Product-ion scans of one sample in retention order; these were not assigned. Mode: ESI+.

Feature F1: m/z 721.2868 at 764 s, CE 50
435.7819:0.970;
366.7648:1.000;
243.8048:0.986;
237.2368:0.889

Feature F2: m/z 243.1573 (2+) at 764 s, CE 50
228.8262:0.644;
118.7215:0.562;
95.9650:0.583;
93.8118:0.569;
91.9288:0.636;
84.0807:1.000;
84.0442:0.969;
55.7659:0.618

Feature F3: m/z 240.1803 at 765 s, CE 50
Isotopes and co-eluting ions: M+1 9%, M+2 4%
226.9821:0.836;
220.0454:0.876;
196.0702:0.886;
188.1350:1.000;
186.8819:0.796;
172.9866:0.797;
164.0992:0.779;
149.1356:0.736;
146.9817:0.902;
130.8360:0.774;
89.0595:0.785;
75.9598:0.802;
60.9476:0.743;
56.0822:0.802

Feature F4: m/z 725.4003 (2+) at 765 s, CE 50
1343.6859:0.916;
1047.9816:1.000;
236.2089:0.788;
199.9185:0.841;
173.7014:0.880;
156.1878:0.794

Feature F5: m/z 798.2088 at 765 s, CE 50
732.5681:0.412;
547.3849:0.424;
278.9659:0.449;
129.1022:0.493;
120.0803:0.560;
110.0712:1.000;
84.0810:0.575

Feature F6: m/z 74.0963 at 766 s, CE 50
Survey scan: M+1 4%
74.0964:1.000;
46.0651:0.119

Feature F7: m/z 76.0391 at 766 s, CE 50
76.0395:1.000;
51.8186:0.855;
44.4941:0.834;
40.4983:0.814

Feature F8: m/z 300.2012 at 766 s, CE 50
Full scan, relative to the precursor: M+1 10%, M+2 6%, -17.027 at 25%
51.0603:1.000;
50.1515:0.977

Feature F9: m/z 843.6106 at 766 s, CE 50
571.3441:0.961;
521.1740:1.000

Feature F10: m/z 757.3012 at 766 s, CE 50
129.1021:0.515;
120.0806:0.318;
110.0713:1.000;
86.0962:0.413;
84.0807:0.694

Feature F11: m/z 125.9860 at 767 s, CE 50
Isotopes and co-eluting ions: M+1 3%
108.0446:1.000;
84.9597:0.715;
83.6577:0.449

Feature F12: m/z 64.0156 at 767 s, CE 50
50.6654:1.000

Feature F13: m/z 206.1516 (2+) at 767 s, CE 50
273.3493:0.184;
206.1527:1.000;
135.7282:0.188;
101.4403:0.176;
75.7457:0.197;
71.3885:0.191;
67.8519:0.202;
67.1973:0.181;
58.0651:0.234

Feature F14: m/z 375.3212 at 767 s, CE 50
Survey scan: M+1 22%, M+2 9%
246.6040:0.876;
233.7288:1.000;
154.3890:0.823;
95.0512:0.854;
77.4671:0.842;
66.1730:0.720;
53.9182:0.706

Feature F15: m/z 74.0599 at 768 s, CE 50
46.0650:1.000

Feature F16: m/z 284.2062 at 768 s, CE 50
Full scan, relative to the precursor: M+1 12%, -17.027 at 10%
205.3357:0.839;
177.2687:1.000;
147.0006:0.826;
83.4592:0.829;
75.0711:0.749

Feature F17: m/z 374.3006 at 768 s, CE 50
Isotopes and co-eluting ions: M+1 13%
228.4192:1.000;
208.2661:0.795;
189.4230:0.762;
145.1984:0.852;
129.8900:0.785;
51.3829:0.707;
50.8224:0.707

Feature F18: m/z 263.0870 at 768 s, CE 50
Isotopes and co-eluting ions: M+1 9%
198.8938:0.604;
87.4469:0.619;
84.0443:1.000;
79.5615:0.515;
70.4026:0.487;
56.9780:0.477;
55.4405:0.509

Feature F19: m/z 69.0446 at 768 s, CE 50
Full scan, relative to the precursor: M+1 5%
69.0447:1.000;
66.1545:0.148;
63.7367:0.112;
55.6211:0.119;
50.8763:0.118;
50.3886:0.124

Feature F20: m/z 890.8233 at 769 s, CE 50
877.0202:0.970;
876.4746:1.000;
710.1140:0.997;
626.1945:0.808;
506.7975:0.851;
495.2378:0.783;
456.0432:0.741;
431.2453:0.841

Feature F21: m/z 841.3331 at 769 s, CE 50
646.3454:1.000

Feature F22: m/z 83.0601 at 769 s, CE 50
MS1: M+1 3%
83.0603:0.260;
42.0338:1.000

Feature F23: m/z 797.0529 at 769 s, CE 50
772.4306:1.000;
714.5605:0.737;
566.0825:0.707

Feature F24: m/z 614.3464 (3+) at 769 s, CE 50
1714.3530:1.000;
826.0745:0.791;
447.3695:0.846;
232.4637:0.878;
230.1314:0.945;
213.7597:0.883;
150.5613:0.927

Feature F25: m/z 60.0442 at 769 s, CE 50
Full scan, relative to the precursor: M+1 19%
60.0443:1.000;
47.5642:0.010;
43.0178:0.331;
42.0336:0.016

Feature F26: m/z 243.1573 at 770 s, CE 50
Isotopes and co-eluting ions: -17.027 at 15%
230.2320:0.446;
84.0809:1.000;
84.0446:0.724;
82.0282:0.472;
70.0651:0.730

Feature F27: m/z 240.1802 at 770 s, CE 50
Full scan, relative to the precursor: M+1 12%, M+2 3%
206.0931:1.000;
177.6225:0.939;
167.0867:0.943;
119.9973:0.891;
78.2698:0.963;
62.7079:0.867

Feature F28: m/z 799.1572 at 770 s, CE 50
129.1020:0.347;
120.0811:0.312;
110.0709:1.000;
86.0963:0.344;
84.0807:0.483

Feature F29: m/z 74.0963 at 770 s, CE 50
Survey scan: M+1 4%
74.0963:1.000;
46.0650:0.107

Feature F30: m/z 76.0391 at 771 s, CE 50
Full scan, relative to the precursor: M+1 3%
76.0397:0.863;
51.2622:1.000;
41.7463:0.825

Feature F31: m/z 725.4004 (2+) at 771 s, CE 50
866.6412:0.941;
373.5787:0.831;
237.2895:0.870;
179.7724:1.000

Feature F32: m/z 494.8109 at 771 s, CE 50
369.8970:0.830;
200.3787:0.934;
116.2414:0.768;
81.0333:1.000;
67.1344:0.833;
66.2402:0.754;
60.0845:0.846;
58.3891:0.732

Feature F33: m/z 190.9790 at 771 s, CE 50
185.8221:0.858;
118.8146:0.834;
94.6253:1.000;
62.9444:0.783;
62.9401:0.771;
57.6654:0.826

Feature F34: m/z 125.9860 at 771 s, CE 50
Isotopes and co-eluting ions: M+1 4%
108.0443:1.000;
93.9047:0.309;
84.9596:0.374;
76.0868:0.323;
63.9485:0.334

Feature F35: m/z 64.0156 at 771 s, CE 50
57.7918:1.000;
54.1955:0.802;
47.3725:0.907

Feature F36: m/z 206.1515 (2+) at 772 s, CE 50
365.4273:0.465;
360.1038:0.457;
253.6330:0.486;
206.1526:1.000;
131.7541:0.496;
112.0829:0.466;
84.0807:0.729;
78.5508:0.447;
60.4131:0.512;
58.0650:0.665;
50.3354:0.451

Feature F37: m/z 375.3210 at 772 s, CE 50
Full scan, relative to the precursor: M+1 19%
204.4845:0.893;
109.9918:0.868;
66.7521:0.918;
61.4819:1.000;
56.2029:0.914;
52.1553:0.893

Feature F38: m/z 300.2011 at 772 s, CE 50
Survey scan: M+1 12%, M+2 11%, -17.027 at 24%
233.7154:0.865;
221.6935:0.913;
187.8764:0.839;
119.6293:0.842;
94.0682:1.000;
93.2668:0.802

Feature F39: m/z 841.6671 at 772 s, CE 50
807.4286:0.669;
744.3275:0.664;
681.5380:0.658;
654.3585:1.000;
487.6359:0.678;
467.1869:0.678

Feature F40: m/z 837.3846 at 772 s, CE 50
428.0406:0.913;
422.9370:1.000;
229.2915:0.940;
168.6849:0.996

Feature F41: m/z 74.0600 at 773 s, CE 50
74.0603:0.050;
46.0650:1.000

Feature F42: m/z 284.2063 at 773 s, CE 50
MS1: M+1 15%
116.4842:0.882;
95.3174:1.000;
77.6447:0.863;
69.9629:0.866

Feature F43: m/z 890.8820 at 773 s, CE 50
767.4498:1.000;
650.2631:0.564

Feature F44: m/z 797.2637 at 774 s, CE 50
632.1974:1.000

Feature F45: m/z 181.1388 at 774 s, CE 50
181.1395:0.193;
135.0438:0.070;
121.0878:0.126;
74.0785:1.000;
61.0591:0.317

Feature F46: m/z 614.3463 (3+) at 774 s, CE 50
1073.6078:0.991;
774.4244:1.000;
253.7528:0.771;
251.9329:0.879;
197.4715:0.866

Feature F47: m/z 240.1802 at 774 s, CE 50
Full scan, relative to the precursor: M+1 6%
107.8979:0.861;
82.9110:0.839;
78.0548:0.993;
76.5162:0.982;
59.7728:1.000

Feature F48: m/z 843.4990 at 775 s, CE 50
457.1710:1.000

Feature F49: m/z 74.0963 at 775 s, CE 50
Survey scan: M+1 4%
74.0964:1.000;
46.0651:0.104

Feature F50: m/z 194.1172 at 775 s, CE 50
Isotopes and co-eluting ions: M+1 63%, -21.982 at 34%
194.1170:0.669;
135.0439:1.000;
107.0496:0.245;
58.0651:0.286;
44.0650:0.082

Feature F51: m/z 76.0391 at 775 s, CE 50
76.0393:1.000;
72.4721:0.546;
41.0184:0.440

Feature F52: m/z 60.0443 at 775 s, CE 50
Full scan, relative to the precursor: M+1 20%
60.0443:1.000;
43.0178:0.371;
42.0338:0.022

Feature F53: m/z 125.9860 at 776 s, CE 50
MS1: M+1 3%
108.0446:1.000;
101.9462:0.346;
84.9597:0.914

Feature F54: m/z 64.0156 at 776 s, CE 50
55.7090:1.000

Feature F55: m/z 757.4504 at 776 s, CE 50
1596.8585:0.608;
1225.3983:0.565;
757.4102:1.000

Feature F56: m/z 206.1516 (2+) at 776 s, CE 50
222.1852:0.252;
206.1521:1.000;
186.6976:0.256;
113.1986:0.344;
108.0353:0.279;
87.9506:0.267;
84.0808:0.441;
77.4182:0.305

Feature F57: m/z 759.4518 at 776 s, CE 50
318.1913:0.430;
242.9028:0.460;
184.1861:0.443;
153.1902:0.493;
110.0713:1.000;
100.0015:0.447;
84.0806:0.873

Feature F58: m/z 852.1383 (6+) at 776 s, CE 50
991.9260:0.979;
624.2407:1.000;
374.0088:0.994

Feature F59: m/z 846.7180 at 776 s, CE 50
655.0837:0.488;
538.5671:0.455;
312.1555:0.521;
120.0811:0.467;
110.0716:1.000

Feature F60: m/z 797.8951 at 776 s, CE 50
165.3604:0.423;
134.7768:0.357;
110.0713:1.000;
86.0960:0.428;
84.0806:0.748

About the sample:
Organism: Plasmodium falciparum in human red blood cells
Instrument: Thermo Orbitrap Exploris 240
Material: red blood cells
Strain: PfD7-GFP
Time: 8 h
Health: infected
Treatment: vehicle (DMSO)
Sample: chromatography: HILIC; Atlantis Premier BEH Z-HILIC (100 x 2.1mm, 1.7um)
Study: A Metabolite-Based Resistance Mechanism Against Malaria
